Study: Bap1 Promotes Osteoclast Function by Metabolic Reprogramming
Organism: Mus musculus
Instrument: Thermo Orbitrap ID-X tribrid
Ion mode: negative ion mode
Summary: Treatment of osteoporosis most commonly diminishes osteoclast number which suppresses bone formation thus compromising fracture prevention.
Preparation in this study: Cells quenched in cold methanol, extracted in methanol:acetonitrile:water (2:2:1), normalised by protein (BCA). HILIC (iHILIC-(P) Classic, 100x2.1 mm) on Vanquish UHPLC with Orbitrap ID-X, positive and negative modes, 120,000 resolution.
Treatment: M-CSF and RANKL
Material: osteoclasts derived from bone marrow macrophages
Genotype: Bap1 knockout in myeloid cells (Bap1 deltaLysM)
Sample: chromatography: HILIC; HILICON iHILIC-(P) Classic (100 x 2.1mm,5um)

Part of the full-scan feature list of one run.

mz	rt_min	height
113.024	1.87	3.6e3
446.955	1.87	2.9e3
144.057	1.87	1.7e3
151.992	1.87	1.7e3
163.040	1.87	1.5e3
187.134	1.87	1.5e3
428.946	1.87	1.4e3
122.033	1.87	1.4e3
115.030	1.87	1.2e3
96.977	1.90	1.7e4
326.994	1.90	1.0e4
79.957	1.90	5.8e3
74.991	1.90	3.6e3
363.091	1.90	3.6e3
137.072	1.90	2.9e3
151.442	1.90	1.8e3
303.061	1.90	1.7e3
122.061	1.90	1.6e3
149.061	1.90	1.5e3
337.081	1.90	1.5e3
159.030	1.90	1.2e3
153.001	1.93	3.5e4
228.127	1.93	3.3e4
251.928	1.93	2.2e4
152.999	1.93	1.7e4
152.008	1.93	1.3e4
308.116	1.93	1.3e4
173.497	1.93	9.0e3
184.073	1.93	8.3e3
447.950	1.93	6.3e3
208.061	1.93	5.6e3
191.024	1.93	3.4e3
157.061	1.93	2.9e3
223.039	1.93	2.8e3
81.953	1.93	2.2e3
586.344	1.93	1.5e3
154.051	1.93	1.5e3
94.013	1.93	1.5e3
152.565	1.93	1.5e3
173.984	1.96	1.6e4
504.114	1.96	8.6e3
162.023	1.96	8.1e3
253.059	1.96	6.1e3
79.957	1.96	5.5e3
152.013	1.96	4.9e3
273.125	1.96	4.0e3
152.046	1.96	2.8e3
161.082	1.96	2.0e3
137.061	1.96	1.9e3
141.067	1.96	1.6e3
127.897	1.96	1.5e3
344.182	1.96	1.5e3
252.928	1.96	1.4e3
154.006	1.99	3.6e4
88.040	1.99	2.0e4
98.025	1.99	1.8e4
504.109	1.99	9.0e3
350.110	1.99	8.7e3
447.954	1.99	8.5e3
326.993	1.99	8.2e3
226.048	1.99	2.7e3
131.010	1.99	2.7e3
77.970	1.99	2.4e3
434.168	1.99	1.9e3
152.018	1.99	1.8e3
257.139	1.99	1.6e3
335.136	1.99	1.5e3
83.026	1.99	1.4e3
145.041	1.99	1.2e3
112.051	2.02	3.5e4
93.009	2.02	2.7e4
201.113	2.02	7.4e3
161.009	2.02	6.2e3
429.943	2.02	5.3e3
309.109	2.02	4.6e3
503.116	2.02	3.5e3
363.572	2.02	2.9e3
113.989	2.02	2.2e3
217.108	2.02	2.2e3
446.957	2.02	1.8e3
500.279	2.02	1.8e3
80.975	2.02	1.5e3
210.088	2.02	1.3e3
114.936	2.05	3.8e4
91.030	2.05	2.7e4
325.968	2.05	7.0e3
350.108	2.05	6.2e3
235.039	2.05	5.4e3
198.954	2.05	4.9e3
144.975	2.05	3.9e3
503.121	2.05	2.8e3
99.009	2.05	2.7e3
174.077	2.05	2.3e3
109.942	2.05	2.0e3
722.506	2.05	1.9e3
403.945	2.05	1.8e3
292.061	2.05	1.8e3
78.967	2.05	1.7e3
159.102	2.05	1.7e3
173.118	2.05	1.6e3
153.092	2.05	1.6e3
185.045	2.05	1.5e3
130.931	2.08	2.6e4
111.020	2.08	2.3e4
143.035	2.08	2.0e4
155.010	2.08	7.4e3
140.986	2.08	6.0e3
141.020	2.08	3.2e3
191.020	2.08	2.7e3
217.083	2.08	2.6e3
309.118	2.08	1.9e3
155.035	2.08	1.6e3
331.162	2.08	1.3e3
122.976	2.11	1.8e4
99.020	2.11	1.7e4
168.050	2.11	3.3e3
303.027	2.11	3.2e3
325.185	2.11	3.0e3
241.108	2.11	2.7e3
230.115	2.11	2.2e3
170.057	2.11	2.0e3
301.217	2.11	2.0e3
197.958	2.11	1.9e3
165.067	2.11	1.8e3
155.947	2.11	1.5e3
131.091	2.11	1.4e3
95.050	2.11	1.3e3
233.103	2.11	1.3e3
146.046	2.14	3.0e4
88.040	2.14	1.9e4
227.960	2.14	5.9e3
129.032	2.14	4.3e3
212.018	2.14	2.4e3
748.520	2.14	1.7e3
122.985	2.14	1.6e3
140.046	2.14	1.6e3
132.030	2.14	1.6e3
257.925	2.14	1.5e3
136.007	2.17	3.9e4
128.039	2.17	7.1e3
144.030	2.17	5.1e3
339.123	2.17	2.6e3
128.040	2.17	2.3e3
126.987	2.17	2.1e3
87.020	2.17	1.9e3
88.988	2.17	1.8e3
463.194	2.17	1.8e3
440.872	2.17	1.6e3
128.038	2.20	1.1e4
150.017	2.20	5.7e3
127.076	2.20	5.6e3
462.189	2.20	3.5e3
328.044	2.20	3.1e3
336.898	2.20	2.7e3
245.103	2.20	2.0e3
336.328	2.20	1.6e3
403.946	2.20	1.5e3
171.066	2.23	2.0e4
116.035	2.23	1.8e4
294.029	2.23	4.3e3
279.060	2.23	3.8e3
126.020	2.23	2.2e3
128.041	2.23	1.9e3
155.107	2.23	1.7e3
72.993	2.23	1.7e3
185.154	2.23	1.6e3
156.946	2.23	1.3e3
165.019	2.26	2.1e4
88.040	2.26	1.7e4
119.035	2.26	1.5e4
176.002	2.26	6.0e3
258.921	2.26	5.8e3
462.194	2.26	5.0e3
327.997	2.26	3.7e3
253.050	2.26	3.6e3
237.088	2.26	3.4e3
195.906	2.26	3.3e3
96.960	2.26	3.0e3
328.046	2.26	2.9e3
182.013	2.26	2.7e3
257.078	2.26	2.5e3
276.932	2.26	2.5e3
78.959	2.26	1.6e3
224.023	2.26	1.2e3
75.009	2.29	3.3e4
194.906	2.29	2.9e4
327.998	2.29	3.4e3
272.883	2.29	3.2e3
128.040	2.29	3.1e3
208.028	2.29	2.7e3
249.063	2.29	2.6e3
231.088	2.29	1.5e3
94.985	2.29	1.4e3
94.005	2.29	1.3e3
74.025	2.32	2.0e4
98.025	2.32	1.9e4
189.040	2.32	1.6e4
166.027	2.32	4.0e3
193.038	2.32	2.6e3
92.034	2.32	2.4e3
